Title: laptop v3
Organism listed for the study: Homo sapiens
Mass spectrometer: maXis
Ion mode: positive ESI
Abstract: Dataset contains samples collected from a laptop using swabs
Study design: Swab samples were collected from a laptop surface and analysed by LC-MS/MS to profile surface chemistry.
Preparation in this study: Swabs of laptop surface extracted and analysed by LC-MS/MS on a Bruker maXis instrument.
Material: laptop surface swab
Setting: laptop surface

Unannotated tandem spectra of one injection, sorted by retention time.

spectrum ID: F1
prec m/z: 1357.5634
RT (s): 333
|peak_mz|Int.|
|:-:|:-:|
|95.091|19|
|105.068|26|
|209.118|16|
|295.151|20|
|323.152|17|
|333.183|17|
|361.182|16|
|374.215|16|
|427.275|17|
|454.964|20|
|577.290|17|
|622.100|16|
|655.381|16|
|658.374|15|
|662.429|18|
|675.368|20|
|715.355|17|
|797.443|17|
|807.430|23|
|878.416|16|
|1057.465|19|
|1237.632|16|
|1297.559|41|
|1298.556|37|
|1300.554|20|
|1354.741|18|
|1354.812|17|
|1357.568|100|

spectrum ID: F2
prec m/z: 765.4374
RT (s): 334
|peak_mz|Int.|
|:-:|:-:|
|125.055|8|
|153.086|10|
|171.101|8|
|183.121|10|
|192.115|8|
|223.130|8|
|231.101|8|
|303.178|9|
|307.199|8|
|335.216|9|
|365.195|9|
|403.243|9|
|409.216|10|
|422.199|12|
|437.215|27|
|447.232|8|
|455.278|10|
|465.271|10|
|477.288|9|
|571.328|9|
|577.342|20|
|579.313|16|
|579.332|13|
|580.347|9|
|581.329|9|
|761.476|15|
|763.451|20|
|765.434|100|

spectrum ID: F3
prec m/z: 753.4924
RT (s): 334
|peak_mz|Int.|
|:-:|:-:|
|119.078|8|
|121.098|8|
|125.098|7|
|149.099|9|
|149.130|8|
|157.087|8|
|177.090|10|
|193.118|12|
|211.087|9|
|223.130|8|
|227.121|12|
|249.116|8|
|267.123|8|
|299.199|9|
|339.169|7|
|349.188|8|
|410.217|7|
|416.257|8|
|437.217|10|
|445.251|7|
|455.235|8|
|457.244|8|
|531.285|8|
|544.610|7|
|735.438|8|
|751.428|23|
|751.478|14|
|753.495|100|

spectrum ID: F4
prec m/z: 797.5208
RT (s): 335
|peak_mz|Int.|
|:-:|:-:|
|107.050|13|
|121.109|13|
|151.109|15|
|153.140|14|
|155.105|22|
|161.098|15|
|184.075|21|
|195.105|18|
|227.127|17|
|249.154|17|
|260.100|13|
|315.168|15|
|387.221|20|
|423.322|13|
|427.217|19|
|435.236|13|
|451.221|18|
|464.308|13|
|471.252|14|
|487.294|14|
|529.357|17|
|591.403|18|
|793.532|17|
|794.497|13|
|794.530|18|
|795.451|22|
|795.495|28|
|797.520|100|

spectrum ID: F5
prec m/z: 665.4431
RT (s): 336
|peak_mz|Int.|
|:-:|:-:|
|104.884|3|
|121.103|3|
|131.092|4|
|135.079|6|
|146.814|4|
|149.029|3|
|175.107|5|
|191.142|9|
|193.119|5|
|249.157|5|
|308.212|4|
|351.135|5|
|353.174|6|
|391.247|3|
|404.252|3|
|415.220|3|
|460.243|3|
|464.227|3|
|477.238|4|
|505.359|3|
|507.331|6|
|537.345|4|
|547.368|3|
|573.380|3|
|662.436|4|
|662.850|3|
|663.410|13|
|665.443|100|

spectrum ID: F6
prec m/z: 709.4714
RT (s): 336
|peak_mz|Int.|
|:-:|:-:|
|46.063|9|
|107.084|9|
|116.055|8|
|133.101|10|
|195.141|12|
|207.102|8|
|209.080|8|
|221.118|12|
|227.131|8|
|245.131|12|
|320.224|9|
|365.193|12|
|435.328|10|
|449.295|9|
|463.268|9|
|489.347|10|
|490.702|9|
|507.314|12|
|521.279|13|
|522.660|10|
|523.299|8|
|593.283|11|
|651.444|9|
|706.359|8|
|706.452|9|
|707.396|18|
|707.445|14|
|709.465|100|

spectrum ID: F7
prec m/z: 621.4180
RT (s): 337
|peak_mz|Int.|
|:-:|:-:|
|105.070|3|
|125.067|3|
|135.100|3|
|138.065|3|
|149.096|6|
|154.939|3|
|175.035|3|
|177.133|3|
|193.047|4|
|201.161|3|
|216.085|3|
|222.169|3|
|235.163|3|
|249.162|3|
|260.129|3|
|265.143|3|
|267.082|3|
|281.130|4|
|284.891|3|
|300.122|3|
|307.194|3|
|365.231|3|
|448.270|3|
|607.345|3|
|617.299|3|
|618.363|3|
|619.357|13|
|621.417|100|

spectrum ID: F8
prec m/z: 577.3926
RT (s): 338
|peak_mz|Int.|
|:-:|:-:|
|115.055|7|
|129.072|5|
|177.051|5|
|189.133|5|
|219.103|9|
|231.128|6|
|275.127|6|
|275.154|10|
|279.213|6|
|283.233|5|
|301.139|5|
|303.162|5|
|307.752|5|
|309.173|10|
|335.234|6|
|366.254|6|
|377.204|8|
|391.253|7|
|392.220|7|
|405.220|6|
|459.233|7|
|459.267|6|
|501.327|7|
|544.755|6|
|551.276|5|
|575.318|8|
|575.360|13|
|577.392|100|

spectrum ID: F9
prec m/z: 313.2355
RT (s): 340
|peak_mz|Int.|
|:-:|:-:|
|59.976|4|
|68.981|4|
|90.928|4|
|91.059|4|
|105.039|4|
|105.068|5|
|149.058|7|
|153.027|4|
|157.105|4|
|165.090|4|
|169.125|5|
|177.136|4|
|181.101|5|
|189.122|5|
|197.194|5|
|205.229|6|
|219.147|4|
|226.173|4|
|247.218|4|
|249.223|4|
|250.937|4|
|262.926|4|
|270.182|4|
|271.196|4|
|279.235|5|
|296.780|4|
|306.383|5|
|313.236|100|

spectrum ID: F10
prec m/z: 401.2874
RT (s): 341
|peak_mz|Int.|
|:-:|:-:|
|105.073|3|
|111.120|2|
|116.955|2|
|139.060|2|
|144.094|3|
|173.974|2|
|178.028|2|
|179.038|2|
|181.087|2|
|185.131|3|
|186.085|2|
|189.089|2|
|203.790|3|
|230.122|3|
|237.076|2|
|239.180|2|
|247.165|3|
|264.133|3|
|282.193|3|
|283.265|16|
|296.283|2|
|317.107|2|
|364.244|2|
|382.306|3|
|389.328|3|
|399.151|3|
|399.212|2|
|401.286|100|

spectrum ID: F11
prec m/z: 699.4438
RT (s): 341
|peak_mz|Int.|
|:-:|:-:|
|105.069|4|
|107.085|8|
|125.093|7|
|137.137|4|
|151.078|4|
|165.092|4|
|175.148|5|
|177.089|4|
|184.070|7|
|214.110|4|
|234.149|6|
|307.180|5|
|313.234|7|
|317.178|6|
|323.184|4|
|385.241|4|
|401.253|4|
|482.277|4|
|511.335|11|
|649.388|5|
|650.432|4|
|663.427|4|
|679.412|4|
|681.420|10|
|697.325|5|
|697.420|7|
|697.442|8|
|699.443|100|

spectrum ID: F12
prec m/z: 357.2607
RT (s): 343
|peak_mz|Int.|
|:-:|:-:|
|96.082|7|
|98.106|7|
|105.033|17|
|105.071|10|
|111.080|8|
|147.120|10|
|154.126|9|
|154.143|8|
|159.082|9|
|160.991|10|
|163.074|10|
|168.028|8|
|175.082|8|
|175.140|10|
|183.113|7|
|188.097|13|
|192.144|8|
|198.099|8|
|201.122|9|
|211.983|8|
|227.062|7|
|240.144|12|
|251.188|10|
|313.186|8|
|334.091|8|
|340.199|7|
|345.727|8|
|357.261|100|

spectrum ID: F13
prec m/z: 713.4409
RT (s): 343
|peak_mz|Int.|
|:-:|:-:|
|135.079|13|
|159.080|18|
|175.106|16|
|184.075|18|
|199.097|14|
|204.156|13|
|221.105|14|
|227.124|22|
|243.120|13|
|293.202|14|
|365.137|46|
|366.137|57|
|367.140|35|
|368.151|32|
|369.235|22|
|370.289|20|
|371.163|14|
|373.233|32|
|387.232|25|
|417.269|14|
|445.243|21|
|479.334|18|
|541.307|14|
|699.442|14|
|709.509|14|
|710.397|14|
|711.412|67|
|713.438|100|

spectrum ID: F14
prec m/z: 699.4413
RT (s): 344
|peak_mz|Int.|
|:-:|:-:|
|99.079|14|
|119.082|12|
|159.080|17|
|163.076|19|
|165.066|14|
|173.132|15|
|190.137|13|
|198.099|12|
|205.120|17|
|227.125|15|
|253.146|16|
|289.172|12|
|357.144|29|
|358.137|14|
|361.203|16|
|365.132|45|
|365.258|14|
|401.235|18|
|409.262|14|
|436.290|14|
|454.689|16|
|511.343|16|
|681.434|14|
|683.400|17|
|696.419|13|
|697.413|30|
|697.432|31|
|699.449|100|

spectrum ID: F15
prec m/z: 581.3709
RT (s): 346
|peak_mz|Int.|
|:-:|:-:|
|127.053|31|
|147.116|47|
|149.096|31|
|161.133|30|
|165.132|36|
|169.120|33|
|173.131|32|
|181.122|29|
|200.103|30|
|207.134|31|
|209.087|35|
|211.124|31|
|261.172|32|
|266.160|34|
|267.216|32|
|277.180|38|
|287.165|37|
|331.185|39|
|334.204|47|
|410.267|30|
|420.241|49|
|423.228|33|
|429.222|34|
|463.271|38|
|517.351|32|
|578.366|72|
|578.854|51|
|579.368|100|

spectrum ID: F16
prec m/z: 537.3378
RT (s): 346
|peak_mz|Int.|
|:-:|:-:|
|112.044|10|
|112.076|11|
|125.096|10|
|176.985|10|
|177.093|11|
|183.096|10|
|183.121|16|
|193.118|14|
|209.081|12|
|209.118|11|
|223.139|15|
|227.129|14|
|261.158|11|
|265.175|10|
|283.176|11|
|288.281|12|
|333.218|10|
|347.216|21|
|365.132|15|
|379.216|10|
|474.337|14|
|517.339|13|
|534.340|14|
|534.919|10|
|535.158|10|
|535.325|22|
|535.368|12|
|537.342|100|

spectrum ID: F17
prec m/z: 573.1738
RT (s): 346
|peak_mz|Int.|
|:-:|:-:|
|91.055|3|
|103.078|3|
|149.096|3|
|153.125|2|
|159.087|3|
|173.089|4|
|191.107|4|
|199.097|3|
|206.116|3|
|233.079|9|
|250.143|4|
|261.121|3|
|277.181|4|
|305.137|3|
|309.247|4|
|321.167|3|
|335.201|3|
|339.133|3|
|375.248|3|
|382.102|3|
|385.234|9|
|407.271|2|
|451.134|6|
|479.250|3|
|559.320|4|
|570.291|3|
|571.335|5|
|573.173|100|

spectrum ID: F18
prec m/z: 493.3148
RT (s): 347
|peak_mz|Int.|
|:-:|:-:|
|93.071|13|
|111.042|13|
|119.089|25|
|123.088|12|
|141.072|14|
|145.106|12|
|149.103|21|
|161.093|18|
|171.116|24|
|179.101|14|
|185.131|22|
|187.161|14|
|227.116|14|
|227.179|13|
|233.161|15|
|278.783|13|
|281.128|14|
|319.261|13|
|337.206|13|
|343.240|14|
|397.239|13|
|413.310|17|
|490.297|34|
|490.815|47|
|491.258|13|
|491.305|15|
|491.343|28|
|493.315|100|

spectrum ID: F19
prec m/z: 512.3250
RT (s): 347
|peak_mz|Int.|
|:-:|:-:|
|108.889|7|
|155.107|10|
|159.979|7|
|173.137|12|
|184.069|17|
|187.155|8|
|211.163|9|
|231.128|7|
|241.118|7|
|263.163|10|
|267.151|8|
|277.167|10|
|295.225|11|
|297.191|7|
|297.232|7|
|306.177|7|
|313.214|9|
|313.239|8|
|319.147|9|
|351.224|7|
|359.255|9|
|391.219|7|
|455.302|9|
|495.344|8|
|497.154|7|
|509.314|13|
|510.348|23|
|512.327|100|

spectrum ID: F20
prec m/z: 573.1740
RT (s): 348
|peak_mz|Int.|
|:-:|:-:|
|109.073|12|
|111.086|12|
|115.057|18|
|124.996|16|
|125.095|10|
|161.094|11|
|199.147|19|
|217.153|10|
|225.119|10|
|233.077|12|
|265.109|10|
|269.231|10|
|287.853|11|
|315.152|11|
|335.160|10|
|375.205|14|
|377.184|10|
|381.098|11|
|385.230|10|
|386.239|13|
|447.278|11|
|451.132|18|
|475.251|10|
|475.315|15|
|553.325|12|
|570.363|10|
|571.354|15|
|573.173|100|

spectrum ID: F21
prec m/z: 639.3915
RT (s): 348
|peak_mz|Int.|
|:-:|:-:|
|143.072|23|
|143.089|16|
|161.135|14|
|166.080|13|
|173.099|15|
|209.122|21|
|210.107|13|
|219.139|18|
|221.186|20|
|227.129|14|
|240.092|20|
|245.137|14|
|345.202|14|
|373.234|13|
|421.216|14|
|428.246|14|
|433.299|16|
|439.140|13|
|451.282|14|
|578.372|15|
|592.032|13|
|622.378|13|
|632.404|16|
|635.413|14|
|636.410|20|
|637.043|17|
|637.360|39|
|639.387|100|

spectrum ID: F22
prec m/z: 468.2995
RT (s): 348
|peak_mz|Int.|
|:-:|:-:|
|97.102|9|
|135.121|10|
|153.125|9|
|155.105|8|
|162.955|8|
|171.096|9|
|173.078|9|
|179.110|12|
|191.109|8|
|204.148|9|
|211.121|8|
|211.142|9|
|219.144|10|
|223.133|13|
|237.160|12|
|276.160|9|
|288.133|9|
|295.240|12|
|313.179|9|
|355.230|8|
|385.130|8|
|397.262|8|
|449.340|12|
|465.241|9|
|465.302|26|
|465.818|9|
|466.303|19|
|468.294|100|

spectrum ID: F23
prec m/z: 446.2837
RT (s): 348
|peak_mz|Int.|
|:-:|:-:|
|137.058|11|
|137.136|11|
|157.085|11|
|161.141|12|
|162.099|11|
|179.110|11|
|190.135|12|
|191.109|11|
|193.085|11|
|201.178|11|
|207.053|11|
|224.907|11|
|231.140|11|
|233.869|11|
|277.213|12|
|287.198|11|
|288.062|13|
|289.183|18|
|327.236|11|
|333.208|16|
|338.237|11|
|372.245|11|
|389.239|17|
|421.867|11|
|426.282|11|
|427.283|12|
|430.250|11|
|446.283|100|

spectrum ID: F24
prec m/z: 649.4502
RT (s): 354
|peak_mz|Int.|
|:-:|:-:|
|105.070|7|
|114.936|4|
|123.844|4|
|147.122|4|
|157.102|5|
|159.114|6|
|184.069|10|
|190.121|5|
|219.238|4|
|291.127|5|
|305.690|5|
|307.184|7|
|312.219|4|
|330.192|4|
|339.412|5|
|365.137|45|
|366.138|10|
|389.285|5|
|395.236|5|
|406.189|5|
|413.188|4|
|549.387|5|
|607.938|5|
|617.368|5|
|646.403|5|
|647.333|8|
|647.417|12|
|649.447|100|

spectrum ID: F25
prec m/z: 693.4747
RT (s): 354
|peak_mz|Int.|
|:-:|:-:|
|104.917|4|
|120.094|4|
|125.094|8|
|153.093|7|
|163.082|10|
|171.864|5|
|175.146|6|
|184.072|7|
|213.093|6|
|217.133|6|
|247.155|4|
|254.055|5|
|279.155|5|
|293.172|5|
|307.222|4|
|311.229|4|
|335.170|4|
|350.241|5|
|351.166|5|
|353.200|7|
|365.138|13|
|366.149|5|
|369.232|6|
|371.228|5|
|507.304|7|
|670.731|4|
|691.407|9|
|693.474|100|

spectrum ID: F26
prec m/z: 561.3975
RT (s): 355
|peak_mz|Int.|
|:-:|:-:|
|105.035|3|
|109.117|3|
|117.073|3|
|125.055|3|
|125.102|4|
|127.044|3|
|130.077|3|
|145.101|3|
|149.097|4|
|150.123|3|
|177.087|5|
|187.151|3|
|193.112|3|
|194.106|3|
|284.043|3|
|288.203|3|
|345.208|4|
|346.211|3|
|360.213|3|
|363.212|4|
|387.217|4|
|387.251|3|
|405.296|3|
|445.280|3|
|559.353|6|
|559.369|8|
|559.669|3|
|561.397|100|

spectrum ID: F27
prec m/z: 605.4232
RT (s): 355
|peak_mz|Int.|
|:-:|:-:|
|109.101|5|
|121.065|3|
|125.100|4|
|132.098|4|
|155.080|4|
|184.073|5|
|193.110|4|
|201.129|4|
|204.111|4|
|233.085|4|
|243.110|6|
|249.144|6|
|256.162|4|
|261.101|4|
|261.123|4|
|263.123|7|
|264.153|6|
|265.139|5|
|267.155|12|
|307.227|5|
|317.164|4|
|365.138|23|
|366.141|5|
|528.810|4|
|545.362|4|
|602.368|7|
|603.383|21|
|605.424|100|

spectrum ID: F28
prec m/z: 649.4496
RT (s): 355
|peak_mz|Int.|
|:-:|:-:|
|105.069|5|
|109.063|6|
|145.060|5|
|149.138|5|
|155.067|5|
|177.098|6|
|184.073|5|
|199.088|5|
|203.139|5|
|209.133|5|
|227.144|6|
|237.154|7|
|262.164|7|
|267.150|5|
|278.162|5|
|279.175|6|
|333.178|6|
|334.206|5|
|351.981|5|
|365.134|53|
|366.139|13|
|382.850|5|
|476.321|5|
|646.401|6|
|647.391|11|
|647.412|7|
|647.433|10|
|649.449|100|

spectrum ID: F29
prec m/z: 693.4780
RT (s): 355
|peak_mz|Int.|
|:-:|:-:|
|95.087|6|
|105.033|6|
|121.111|4|
|137.058|5|
|149.092|5|
|151.111|5|
|175.145|4|
|184.076|8|
|185.075|5|
|215.107|5|
|279.165|4|
|288.190|5|
|335.260|4|
|337.224|5|
|349.202|6|
|349.228|5|
|351.182|6|
|365.133|9|
|366.140|5|
|373.232|4|
|406.209|4|
|492.364|4|
|507.293|5|
|507.323|6|
|541.316|5|
|690.451|6|
|691.427|6|
|693.474|100|

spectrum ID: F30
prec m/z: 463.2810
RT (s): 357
|peak_mz|Int.|
|:-:|:-:|
|107.083|8|
|109.105|6|
|119.082|10|
|123.116|10|
|147.115|10|
|183.113|7|
|192.117|7|
|193.119|7|
|196.889|7|
|209.150|7|
|233.149|9|
|242.123|7|
|249.185|10|
|277.132|7|
|289.162|7|
|333.194|18|
|339.185|6|
|339.251|14|
|351.209|11|
|365.150|7|
|385.290|21|
|386.308|8|
|447.297|7|
|455.151|7|
|460.261|9|
|460.331|18|
|461.287|22|
|463.280|100|

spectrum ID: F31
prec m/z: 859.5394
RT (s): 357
|peak_mz|Int.|
|:-:|:-:|
|112.055|2|
|139.076|3|
|147.028|2|
|153.069|3|
|201.080|2|
|207.095|3|
|227.123|2|
|243.121|3|
|261.183|3|
|271.153|4|
|297.136|3|
|315.177|3|
|331.173|3|
|365.136|2|
|419.233|3|
|455.104|2|
|489.304|3|
|515.364|3|
|517.389|3|
|521.303|3|
|567.292|3|
|608.194|3|
|645.366|3|
|773.425|3|
|774.424|4|
|855.475|3|
|857.517|7|
|859.542|100|

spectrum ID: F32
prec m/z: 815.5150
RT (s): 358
|peak_mz|Int.|
|:-:|:-:|
|185.095|2|
|199.098|2|
|201.098|2|
|214.124|2|
|218.073|2|
|227.126|2|
|255.172|2|
|267.118|2|
|303.159|3|
|331.176|2|
|347.174|2|
|365.142|2|
|371.162|2|
|376.196|2|
|392.196|2|
|429.270|2|
|463.244|2|
|465.264|2|
|479.253|2|
|523.274|2|
|567.296|3|
|674.357|2|
|729.404|8|
|730.402|2|
|731.400|2|
|813.481|2|
|813.519|3|
|815.513|100|

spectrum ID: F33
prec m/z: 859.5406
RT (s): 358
|peak_mz|Int.|
|:-:|:-:|
|184.067|5|
|189.125|5|
|200.103|5|
|271.153|4|
|291.159|4|
|291.199|4|
|335.179|4|
|357.182|4|
|363.187|4|
|391.181|5|
|399.239|4|
|435.232|4|
|436.249|4|
|437.238|4|
|479.239|4|
|487.225|9|
|507.284|5|
|516.287|4|
|517.269|7|
|521.298|4|
|523.283|5|
|546.320|4|
|565.335|5|
|704.422|5|
|855.465|4|
|857.471|5|
|857.537|5|
|859.539|100|

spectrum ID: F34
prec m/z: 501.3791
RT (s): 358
|peak_mz|Int.|
|:-:|:-:|
|57.069|72|
|98.065|64|
|99.072|55|
|101.071|60|
|103.076|63|
|111.040|58|
|115.040|63|
|125.096|89|
|133.100|63|
|147.114|57|
|153.130|63|
|155.083|86|
|168.092|60|
|171.116|61|
|172.128|57|
|209.046|55|
|227.125|70|
|233.191|73|
|291.077|66|
|321.182|63|
|406.254|58|
|429.036|64|
|497.824|64|
|498.315|59|
|498.358|59|
|499.281|73|
|499.327|88|
|499.367|100|

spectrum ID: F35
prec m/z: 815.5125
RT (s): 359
|peak_mz|Int.|
|:-:|:-:|
|113.059|2|
|171.098|2|
|185.140|2|
|214.117|2|
|255.134|2|
|259.113|4|
|271.155|4|
|331.172|2|
|375.193|4|
|397.221|2|
|417.263|2|
|437.176|2|
|463.245|2|
|507.303|2|
|517.265|2|
|523.278|3|
|551.300|3|
|567.299|3|
|685.389|2|
|691.363|2|
|729.409|5|
|731.407|3|
|731.481|2|
|812.490|2|
|813.480|2|
|813.501|3|
|813.517|2|
|815.513|100|

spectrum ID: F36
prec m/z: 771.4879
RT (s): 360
|peak_mz|Int.|
|:-:|:-:|
|111.043|3|
|139.073|2|
|157.080|2|
|184.108|2|
|186.090|2|
|199.099|2|
|221.083|2|
|227.128|3|
|229.098|2|
|243.119|3|
|283.013|2|
|287.141|3|
|307.135|2|
|331.180|3|
|347.171|2|
|375.204|2|
|419.228|3|
|529.351|2|
|551.302|2|
|685.369|4|
|686.373|5|
|699.409|2|
|767.507|2|
|768.480|2|
|769.410|2|
|769.448|2|
|769.531|3|
|771.488|100|

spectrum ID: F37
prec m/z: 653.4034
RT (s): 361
|peak_mz|Int.|
|:-:|:-:|
|107.091|11|
|109.069|12|
|121.105|9|
|124.999|19|
|135.112|10|
|163.079|10|
|173.101|8|
|184.074|56|
|187.144|11|
|205.155|8|
|229.154|10|
|253.159|10|
|281.175|10|
|308.248|8|
|331.907|9|
|337.181|10|
|453.511|8|
|465.298|13|
|495.330|11|
|513.325|8|
|611.390|9|
|637.399|8|
|637.416|11|
|641.659|8|
|650.372|13|
|650.441|37|
|651.407|75|
|653.401|100|

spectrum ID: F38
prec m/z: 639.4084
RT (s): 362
|peak_mz|Int.|
|:-:|:-:|
|111.041|2|
|119.085|1|
|127.035|1|
|135.080|1|
|155.069|1|
|156.078|2|
|161.100|1|
|171.063|2|
|184.073|10|
|185.078|2|
|199.093|3|
|215.089|2|
|243.120|2|
|271.148|1|
|287.145|2|
|303.140|1|
|315.175|1|
|365.136|11|
|366.142|2|
|375.199|2|
|391.190|1|
|513.271|1|
|553.297|9|
|554.300|7|
|637.360|2|
|637.373|1|
|637.426|1|
|639.408|100|

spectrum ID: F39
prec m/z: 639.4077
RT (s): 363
|peak_mz|Int.|
|:-:|:-:|
|111.044|1|
|125.000|2|
|127.035|2|
|139.070|1|
|155.068|1|
|171.062|2|
|183.102|1|
|184.074|18|
|185.077|2|
|186.082|1|
|199.094|2|
|215.089|2|
|227.130|1|
|243.121|1|
|271.148|1|
|287.147|3|
|303.143|1|
|331.176|1|
|365.136|4|
|365.187|1|
|375.198|1|
|513.256|1|
|553.297|7|
|554.301|2|
|561.401|1|
|607.378|2|
|637.371|1|
|639.407|100|

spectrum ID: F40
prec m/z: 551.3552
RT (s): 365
|peak_mz|Int.|
|:-:|:-:|
|111.041|3|
|112.051|2|
|127.039|3|
|139.072|1|
|142.062|1|
|155.068|2|
|156.077|3|
|171.061|4|
|172.065|1|
|186.089|3|
|197.073|2|
|199.093|5|
|259.121|2|
|271.151|1|
|287.147|4|
|303.136|3|
|331.174|2|
|425.205|1|
|465.242|14|
|466.245|3|
|467.264|1|
|479.265|2|
|548.354|1|
|549.330|2|
|549.341|2|
|549.362|2|
|549.375|2|
|551.355|100|

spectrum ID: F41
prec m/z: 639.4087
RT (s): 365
|peak_mz|Int.|
|:-:|:-:|
|111.040|3|
|124.997|5|
|171.063|4|
|184.074|23|
|185.084|4|
|186.085|3|
|199.094|4|
|213.106|3|
|215.086|4|
|215.154|3|
|223.138|3|
|230.107|3|
|239.180|3|
|262.130|3|
|271.154|5|
|281.231|3|
|283.260|3|
|287.146|3|
|315.173|4|
|375.195|6|
|393.241|3|
|553.301|3|
|561.401|8|
|567.300|3|
|636.409|3|
|637.385|8|
|637.423|5|
|639.407|100|

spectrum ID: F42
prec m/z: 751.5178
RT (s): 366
|peak_mz|Int.|
|:-:|:-:|
|147.080|1|
|166.105|1|
|175.106|1|
|184.073|2|
|249.151|1|
|325.236|1|
|351.213|1|
|365.144|1|
|365.193|1|
|433.253|1|
|465.273|1|
|471.235|1|
|479.317|1|
|557.780|1|
|562.349|1|
|563.355|1|
|567.301|1|
|631.432|2|
|632.430|1|
|675.074|1|
|725.453|1|
|731.405|1|
|735.476|1|
|747.468|1|
|748.462|1|
|749.440|4|
|749.491|4|
|751.518|100|

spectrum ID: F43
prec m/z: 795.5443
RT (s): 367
|peak_mz|Int.|
|:-:|:-:|
|133.101|3|
|151.073|1|
|159.128|1|
|163.105|1|
|167.065|1|
|168.972|1|
|171.101|1|
|184.064|1|
|192.109|1|
|203.137|1|
|225.113|1|
|281.168|1|
|283.119|1|
|283.259|1|
|337.193|1|
|372.226|1|
|501.292|2|
|523.332|1|
|525.628|1|
|619.955|1|
|663.510|1|
|675.479|3|
|676.470|2|
|779.446|1|
|782.505|1|
|793.457|2|
|793.515|2|
|795.543|100|

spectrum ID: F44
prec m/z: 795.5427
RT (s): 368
|peak_mz|Int.|
|:-:|:-:|
|151.124|1|
|171.101|1|
|183.086|1|
|184.074|1|
|210.103|1|
|217.112|1|
|249.113|1|
|277.135|1|
|307.236|1|
|315.198|1|
|352.242|1|
|435.266|1|
|437.325|1|
|451.259|1|
|453.265|1|
|453.295|1|
|483.234|1|
|497.285|1|
|501.277|1|
|577.343|1|
|612.717|1|
|676.460|1|
|780.504|1|
|791.508|1|
|792.426|1|
|793.409|1|
|793.502|2|
|795.544|100|

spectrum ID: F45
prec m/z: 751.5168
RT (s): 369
|peak_mz|Int.|
|:-:|:-:|
|96.090|1|
|132.089|1|
|151.114|1|
|184.072|1|
|205.089|1|
|207.084|1|
|213.076|1|
|215.083|1|
|227.139|1|
|227.212|1|
|248.107|1|
|249.157|1|
|287.161|1|
|293.234|1|
|294.148|1|
|341.209|1|
|389.187|1|
|422.230|1|
|453.281|1|
|523.281|1|
|533.333|1|
|567.676|1|
|569.326|1|
|594.385|1|
|631.205|1|
|723.313|1|
|749.466|2|
|751.520|100|

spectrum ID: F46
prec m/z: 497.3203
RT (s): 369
|peak_mz|Int.|
|:-:|:-:|
|95.098|1|
|97.083|1|
|102.069|1|
|127.121|1|
|155.110|1|
|177.115|1|
|184.073|1|
|205.119|1|
|207.217|1|
|209.111|1|
|210.119|1|
|216.194|1|
|237.164|1|
|255.226|1|
|335.270|1|
|337.262|1|
|352.205|1|
|403.233|1|
|414.306|1|
|455.320|1|
|479.378|1|
|482.320|1|
|494.302|1|
|494.358|1|
|495.270|1|
|495.336|2|
|495.367|2|
|497.319|100|

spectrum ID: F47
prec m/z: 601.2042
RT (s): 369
|peak_mz|Int.|
|:-:|:-:|
|71.082|3|
|105.031|10|
|159.117|5|
|163.075|6|
|165.054|4|
|233.078|44|
|234.075|9|
|235.087|3|
|239.098|3|
|243.099|4|
|261.111|8|
|375.182|3|
|381.095|35|
|382.098|14|
|383.102|3|
|389.241|4|
|421.125|4|
|479.168|20|
|479.227|4|
|480.169|9|
|481.173|4|
|515.340|3|
|548.697|3|
|587.227|4|
|598.423|3|
|599.338|4|
|599.380|5|
|601.206|100|

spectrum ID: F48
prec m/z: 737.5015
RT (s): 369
|peak_mz|Int.|
|:-:|:-:|
|142.899|2|
|167.109|2|
|171.101|2|
|184.077|2|
|197.082|2|
|227.129|3|
|252.134|2|
|265.146|2|
|293.197|2|
|303.213|2|
|318.213|2|
|321.146|2|
|341.757|2|
|376.238|2|
|419.294|2|
|462.297|2|
|465.183|2|
|475.310|2|
|493.338|2|
|534.772|2|
|547.308|2|
|584.335|2|
|695.384|2|
|717.442|2|
|733.429|2|
|734.438|3|
|735.437|4|
|737.502|100|

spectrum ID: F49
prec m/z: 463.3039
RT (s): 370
|peak_mz|Int.|
|:-:|:-:|
|109.100|4|
|116.961|5|
|117.073|5|
|127.046|4|
|134.106|4|
|143.091|4|
|153.093|5|
|157.110|4|
|166.051|4|
|175.155|5|
|181.157|4|
|186.088|5|
|191.115|4|
|193.118|6|
|199.093|7|
|246.178|4|
|250.194|5|
|266.839|4|
|267.183|5|
|333.231|5|
|337.168|8|
|351.225|6|
|431.783|5|
|432.283|6|
|445.413|5|
|460.313|6|
|461.291|12|
|463.303|100|

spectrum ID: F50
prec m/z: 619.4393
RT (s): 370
|peak_mz|Int.|
|:-:|:-:|
|105.070|1|
|134.106|1|
|159.076|1|
|161.097|1|
|167.075|1|
|169.099|1|
|171.119|1|
|177.122|1|
|205.120|1|
|224.058|1|
|232.211|1|
|297.217|1|
|303.120|1|
|314.845|1|
|319.220|1|
|353.759|1|
|432.267|1|
|451.261|1|
|477.429|1|
|585.370|2|
|585.875|1|
|586.369|1|
|616.354|1|
|616.425|1|
|617.366|2|
|617.426|2|
|617.844|1|
|619.438|100|

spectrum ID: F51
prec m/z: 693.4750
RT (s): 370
|peak_mz|Int.|
|:-:|:-:|
|112.082|1|
|124.998|2|
|126.100|1|
|147.091|1|
|153.087|1|
|155.104|1|
|173.130|1|
|173.140|1|
|184.073|7|
|185.071|1|
|193.117|1|
|198.138|1|
|215.141|1|
|235.145|1|
|261.188|2|
|265.155|1|
|333.171|1|
|420.210|1|
|439.229|1|
|551.360|1|
|564.926|1|
|575.357|1|
|651.390|1|
|678.426|1|
|690.396|1|
|690.465|1|
|691.431|2|
|693.474|100|
